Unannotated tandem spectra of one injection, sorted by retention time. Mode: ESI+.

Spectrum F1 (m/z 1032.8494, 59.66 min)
281.250;35
309.297;100
310.277;6
422.404;6
428.291;15
605.680;8
627.599;7
740.699;7
758.913;7
778.938;6
817.820;9
820.824;8
823.738;8
889.006;6
892.316;6
945.221;7
950.817;8
973.033;27
974.939;13
975.711;11
989.090;7
997.039;12
998.119;9
999.267;8
1001.094;33
1004.291;7
1015.084;77
1015.997;15

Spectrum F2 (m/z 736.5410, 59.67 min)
184.073;100
185.077;24
186.077;11
266.284;3
294.315;17

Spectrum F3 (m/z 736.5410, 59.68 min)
184.035;100
185.003;25
186.021;6
266.258;2
294.288;13
551.595;3
595.682;6
607.492;3
611.651;2
612.679;11
663.523;60
676.788;5
677.672;2
678.877;4
680.668;2
693.863;2
700.793;2
701.785;4
704.762;3
717.816;7
718.795;17
719.793;6

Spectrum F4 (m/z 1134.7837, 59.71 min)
297.176;19
337.744;40
502.431;25
551.540;26
560.571;19
630.879;46
681.682;34
693.373;24
701.016;21
747.257;60
869.018;20
880.425;20
891.753;32
916.888;31
920.469;21
933.600;19
972.095;25
972.958;100
973.786;20
999.308;38
1006.670;19
1032.917;28
1074.247;23
1075.127;27
1085.025;20
1091.766;35
1107.852;32
1118.002;62

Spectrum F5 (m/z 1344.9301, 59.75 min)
297.283;29
575.354;27
620.916;50
695.672;26
738.909;58
741.562;38
753.706;43
761.825;71
789.637;48
790.758;37
796.715;82
838.774;43
852.887;44
858.561;26
920.701;68
941.216;50
1044.896;37
1052.956;40
1054.113;34
1113.303;35
1215.315;84
1281.247;44
1292.391;45
1298.089;28
1301.225;78
1308.550;27
1327.374;100
1328.332;85

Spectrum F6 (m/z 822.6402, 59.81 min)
184.056;43
681.699;100
762.755;6
763.732;20

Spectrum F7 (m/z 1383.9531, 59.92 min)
377.247;17
530.444;22
533.419;13
648.144;17
684.701;26
765.641;26
773.512;26
774.838;27
776.799;35
785.710;24
788.787;49
789.807;100
810.769;19
903.160;22
945.404;33
976.863;31
1007.845;13
1020.915;48
1093.253;15
1107.198;14
1183.001;21
1293.476;13
1327.725;27
1330.325;24
1342.440;20
1353.352;45
1366.234;15
1368.244;28

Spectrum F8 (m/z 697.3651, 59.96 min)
305.344;17
323.343;100
324.273;3
340.073;31
566.735;13
641.697;4
678.998;15
680.347;99

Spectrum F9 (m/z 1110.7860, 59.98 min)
267.314;13
410.390;9
436.364;8
448.493;7
484.534;13
485.471;10
504.350;14
513.378;7
607.690;9
625.038;12
723.545;8
791.064;7
808.830;7
828.924;8
840.969;9
885.891;7
939.073;10
955.103;9
1013.043;7
1017.246;17
1047.019;8
1053.238;7
1062.877;8
1079.052;8
1081.169;9
1083.160;10
1093.079;100
1094.229;22

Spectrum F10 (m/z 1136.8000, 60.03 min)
281.196;26
283.210;20
309.363;87
498.507;44
501.459;25
502.490;26
528.541;29
554.451;56
570.032;61
612.797;24
653.742;20
747.636;28
807.915;26
845.650;25
890.313;21
936.975;20
955.777;24
975.052;25
986.838;21
998.001;25
1025.118;47
1048.250;22
1064.890;32
1077.248;36
1091.166;26
1101.304;31
1105.070;37
1119.243;100

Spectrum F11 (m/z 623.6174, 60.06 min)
95.085;31
109.101;24
124.935;15
159.880;15
180.042;16
264.267;24
281.278;18
282.279;52
300.287;28
301.292;21
327.337;39
368.744;14
448.835;16
455.195;19
488.751;17
506.302;17
509.556;15
511.259;100
556.972;15
567.325;31
572.120;16
605.582;23

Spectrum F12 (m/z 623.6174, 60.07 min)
339.360;3
511.463;3
563.651;3
565.665;100
566.955;6
567.579;34
588.746;2
604.778;9
605.719;37
606.662;21

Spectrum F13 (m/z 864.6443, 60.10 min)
184.051;100
184.845;4
526.503;3
561.679;2
679.812;10
804.883;3
805.704;9
828.828;3
846.169;4
846.940;17
847.893;4

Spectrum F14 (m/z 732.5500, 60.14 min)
184.102;100
392.449;5
393.370;5
591.047;4
591.672;81
672.753;2
674.894;2
700.822;3
713.811;12
714.827;16
715.699;4

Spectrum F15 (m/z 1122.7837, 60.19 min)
283.153;38
400.435;23
498.651;35
518.750;33
520.445;33
540.494;31
543.512;36
677.859;32
744.482;27
806.750;24
824.059;26
828.143;21
859.454;35
883.010;29
925.956;32
931.190;25
953.155;44
982.844;26
1011.305;35
1035.102;42
1047.007;40
1048.965;32
1050.781;24
1065.152;33
1079.081;21
1087.407;24
1090.989;43
1105.302;100

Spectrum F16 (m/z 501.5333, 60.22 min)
132.140;100
371.096;12
456.497;4
457.524;3
482.582;2

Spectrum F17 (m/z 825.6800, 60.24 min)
184.022;100
185.051;3
640.678;2
683.801;6
684.735;73
765.712;3
766.671;22
807.836;36

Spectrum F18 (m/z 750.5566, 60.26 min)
184.075;23
185.093;10
186.048;5
359.396;21
361.401;26
364.326;100
365.381;9
366.446;5
387.332;62
390.311;92
391.391;8
392.327;39
565.642;12
606.674;6
607.786;14
609.682;33
626.711;5
649.807;24
663.653;41
690.841;6
692.949;8
693.699;6
694.685;7
707.616;12
718.813;10
731.957;8
732.746;54
733.719;16

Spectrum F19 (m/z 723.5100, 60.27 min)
106.894;7
116.000;5
135.116;5
146.982;28
167.051;7
184.073;100
185.077;28
186.077;19
212.235;5
220.883;5
223.958;5
306.937;6
340.316;6
346.879;6
446.507;6
459.172;5
466.845;5
514.073;5
551.325;9
552.334;16
555.244;6
599.485;7
608.390;18
611.420;15
641.801;6
664.468;11
667.485;29
717.871;5

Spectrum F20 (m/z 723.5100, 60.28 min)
184.004;19
184.981;7
340.298;3
349.410;2
364.327;4
392.739;2
461.420;2
490.576;4
517.472;3
579.971;2
598.672;4
599.601;21
607.793;5
608.491;6
611.491;3
625.765;7
662.849;7
663.582;49
664.558;100
665.594;6
667.573;36
668.464;3
677.935;4
690.682;3
691.912;3
704.952;25
705.684;34
706.521;26

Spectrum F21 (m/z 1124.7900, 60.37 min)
441.652;21
446.701;22
468.242;19
472.289;26
473.388;24
497.513;19
498.365;21
518.178;40
541.407;20
610.664;31
653.904;37
692.626;21
796.831;18
800.526;28
831.699;26
840.605;27
930.212;22
953.922;30
971.108;35
1048.170;33
1049.305;19
1067.270;27
1081.154;40
1089.065;36
1093.134;83
1107.166;94
1108.142;100
1121.792;19

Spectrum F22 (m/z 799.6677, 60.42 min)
184.063;100
657.781;3
658.724;35
740.707;4
781.755;27

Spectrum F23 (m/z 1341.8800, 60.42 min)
403.923;18
512.249;35
607.788;18
613.500;37
691.465;42
703.625;19
716.512;20
758.536;17
769.632;19
778.863;35
791.165;38
802.082;37
814.920;41
957.780;28
1011.989;34
1040.144;21
1056.844;28
1078.202;27
1101.752;19
1119.886;58
1120.854;28
1135.527;20
1139.179;28
1266.218;26
1282.380;34
1297.508;23
1310.085;25
1323.960;100

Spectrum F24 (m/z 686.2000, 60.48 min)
149.045;51
167.055;15
221.084;50
222.084;12
223.078;16
225.043;46
226.043;11
227.039;16
239.095;33
241.091;10
281.051;13
285.009;27
287.007;14
299.062;22
301.059;11
341.017;48
342.018;27
343.015;50
355.070;53
356.070;33
357.067;59
359.028;99
360.029;56
361.026;100
402.982;12
429.088;23
430.089;18
431.086;48

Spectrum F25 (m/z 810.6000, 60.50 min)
125.000;3
146.982;26
184.073;100
605.549;10
627.531;14
751.522;3

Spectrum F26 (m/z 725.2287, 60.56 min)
361.368;33
362.400;10
364.291;100
365.337;23
451.519;6
468.538;3
583.637;4
594.836;11
600.663;7
601.619;9
608.835;10
627.632;13
650.597;3
663.440;3
664.804;8
665.634;21
666.728;19
667.795;4
668.638;9
669.632;20
681.598;12
682.591;4
689.646;11
693.786;3
706.697;37
707.695;56
708.589;7
716.465;4

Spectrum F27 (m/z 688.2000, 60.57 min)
149.045;35
151.041;16
221.084;25
223.079;22
225.043;31
226.043;13
227.039;22
239.094;16
241.091;17
287.006;16
301.059;18
341.017;15
342.018;19
343.015;41
344.016;17
345.013;19
355.070;19
356.070;20
357.067;59
358.067;25
359.032;33
360.029;34
361.026;100
362.026;39
363.024;42
431.086;31
432.087;16
433.084;24

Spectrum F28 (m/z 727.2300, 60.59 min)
364.388;9
365.330;7
388.346;6
414.443;15
419.422;8
475.177;11
585.727;13
586.611;8
595.719;29
596.777;23
602.724;6
603.843;6
604.692;5
609.893;18
615.368;8
666.862;7
667.736;24
668.763;8
669.669;15
670.692;19
671.555;13
683.593;100
684.706;52
691.898;10
698.913;7
708.789;43
709.877;77
710.873;13

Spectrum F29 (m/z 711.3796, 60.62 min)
319.364;24
337.347;100
340.032;24
580.743;5
594.789;3
612.735;2
613.688;3
654.690;2
655.581;4
664.920;2
665.690;7
666.643;3
692.718;15
694.200;81
694.948;3

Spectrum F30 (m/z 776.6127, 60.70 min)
184.104;100
185.087;5
385.349;23
390.316;4
392.373;77
591.672;28
635.789;3
652.756;41
733.690;4
757.906;4
758.745;26
759.755;3

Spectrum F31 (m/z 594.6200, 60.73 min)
576.683;100
577.721;23

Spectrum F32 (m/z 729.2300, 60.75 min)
337.385;5
339.354;16
340.336;7
364.396;5
365.446;5
390.330;100
391.351;30
392.388;22
455.444;9
483.412;11
523.616;4
596.785;11
597.762;57
598.741;6
611.887;4
612.847;21
626.559;4
668.539;6
669.718;6
670.762;9
671.861;7
685.696;30
686.664;8
693.814;4
697.916;4
710.760;47
711.816;58
712.786;8

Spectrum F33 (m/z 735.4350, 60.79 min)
184.045;100
185.040;8
322.023;13
361.398;15
379.396;50
393.402;3
394.312;5
395.414;3
396.420;2
593.683;5
594.715;3
716.829;11
718.264;27

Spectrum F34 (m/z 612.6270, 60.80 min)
268.300;6
284.320;6
296.352;10
313.312;15
339.327;16
355.173;11
356.212;9
357.117;17
398.465;4
426.506;9
454.533;11
468.538;7
482.588;8
492.701;4
496.603;8
510.622;10
524.637;10
536.779;4
538.637;10
550.675;5
552.703;13
566.695;15
576.820;4
577.632;16
578.853;6
593.756;4
594.740;100
595.617;19

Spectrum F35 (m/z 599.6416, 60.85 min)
132.138;20
468.513;100
599.648;3

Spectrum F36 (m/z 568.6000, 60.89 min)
267.308;78
268.304;100
269.268;14
282.342;11
301.332;33
505.664;7
506.830;5
508.661;9
512.698;6
522.685;8
532.694;7
549.733;22
550.732;77
551.723;22

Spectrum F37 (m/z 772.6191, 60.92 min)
184.008;100
184.816;3
504.391;8
610.775;3
630.850;5
631.696;79
712.662;3
713.675;3
754.042;5
754.827;16
755.752;3

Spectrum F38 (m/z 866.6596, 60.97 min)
184.007;100
185.089;3
468.662;4
602.546;3
628.590;3
681.756;15
735.735;2
806.750;4
807.745;6
808.769;4
834.981;3
847.999;2
848.895;9
849.783;3

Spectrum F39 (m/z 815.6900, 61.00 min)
184.023;100
185.003;28
186.014;10
630.752;3
797.797;33

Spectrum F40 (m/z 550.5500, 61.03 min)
123.090;7
137.105;7
151.148;7
165.193;7
211.212;11
221.272;16
239.187;97
240.024;3
295.139;2
297.313;2
313.242;4
369.289;3
442.909;3
493.715;3
495.340;47
504.542;2
514.656;4
515.454;3
518.682;6
531.651;5
532.682;44
533.593;100

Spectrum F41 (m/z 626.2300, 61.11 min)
149.045;64
150.043;7
151.041;11
167.055;17
207.032;4
221.084;100
222.084;25
223.080;43
225.042;88
226.043;22
227.039;40
239.094;66
240.095;17
241.091;32
281.051;15
282.052;7
283.048;15
295.103;35
296.104;13
297.100;27
299.061;30
300.061;13
301.058;23
313.113;5
315.110;5
357.065;7
369.120;7
371.120;10

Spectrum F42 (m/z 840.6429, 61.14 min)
184.023;100
184.963;4
655.656;80
780.739;3
781.710;13
782.738;3
793.887;4
811.062;3
822.093;3
822.922;14

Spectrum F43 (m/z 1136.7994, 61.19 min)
532.671;20
533.463;15
554.398;12
560.621;29
586.149;13
603.574;20
616.368;16
683.625;22
714.623;11
718.450;14
816.562;12
832.661;21
849.748;21
921.004;20
945.894;22
962.908;11
973.143;20
984.790;14
996.813;26
1028.683;10
1031.729;11
1049.158;31
1063.366;28
1073.144;12
1093.125;11
1101.131;24
1105.531;18
1119.280;100

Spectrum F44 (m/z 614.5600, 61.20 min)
133.085;4
146.154;6
238.252;5
248.237;7
250.253;35
262.253;33
264.268;100
265.272;30
266.285;8
268.264;7
280.262;8
297.335;4
325.366;6
353.397;5
357.066;10
358.069;6
359.064;5
378.372;5
413.418;6
441.450;9
455.465;5
469.517;17
483.493;4
567.587;4
568.590;4
595.619;13
596.570;10
596.636;8

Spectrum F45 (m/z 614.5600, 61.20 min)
250.255;7
262.272;8
264.297;37
265.309;16
266.282;8
313.359;7
314.377;6
341.394;5
355.382;4
356.426;6
357.157;8
358.114;5
359.140;4
413.507;10
415.385;4
497.687;5
511.782;4
539.732;4
553.777;6
554.728;5
556.716;4
567.734;7
568.781;4
579.683;22
584.644;6
595.774;68
596.726;100
597.624;31

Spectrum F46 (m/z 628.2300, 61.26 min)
207.078;2
221.080;14
222.073;10
223.110;22
224.074;6
225.180;4
295.128;6
296.131;10
297.170;24
298.133;10
299.238;8
341.382;7
342.413;3
369.220;4
370.199;8
371.183;28
372.171;14
373.180;19
445.274;5
446.318;4
447.279;9
519.210;2
520.361;3
521.278;7
571.687;4
572.593;5
609.814;11
611.191;100

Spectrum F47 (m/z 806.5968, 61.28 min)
184.068;6
294.363;4
311.339;3
312.332;3
361.329;10
387.341;29
392.355;100
393.086;4
415.388;46
420.399;86
421.359;5
446.435;70
665.740;37
747.788;3
788.152;4
788.774;48
789.750;3

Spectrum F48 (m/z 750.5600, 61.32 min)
125.000;2
146.982;4
184.073;100
185.077;26
186.077;8
626.583;17

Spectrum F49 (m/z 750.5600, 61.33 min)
184.055;72
185.026;18
186.066;7
361.345;4
364.265;23
387.368;9
390.269;13
392.398;8
518.656;3
609.700;8
626.657;100
627.554;3
649.762;2
677.308;2
692.887;2
694.715;2
731.784;3
732.758;20

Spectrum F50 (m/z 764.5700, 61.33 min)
184.073;100
185.077;25
186.077;11

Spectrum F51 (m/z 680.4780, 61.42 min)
567.571;4
568.592;9
604.631;2
619.716;2
620.827;7
622.767;7
623.584;28
624.541;100
634.895;2
644.803;3
645.749;8
647.831;3
648.845;3
661.855;11
662.765;41
663.710;22

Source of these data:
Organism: Homo sapiens
Instrument: LTQ Orbitrap Velos
Study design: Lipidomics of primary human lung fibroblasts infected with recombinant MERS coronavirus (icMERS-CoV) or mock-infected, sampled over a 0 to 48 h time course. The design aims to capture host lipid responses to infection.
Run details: treatment: mock infection (control); method: lipidomics LC-MS/MS, HSST3 column, positive mode; material: primary lung fibroblasts; time: 24 h
Title: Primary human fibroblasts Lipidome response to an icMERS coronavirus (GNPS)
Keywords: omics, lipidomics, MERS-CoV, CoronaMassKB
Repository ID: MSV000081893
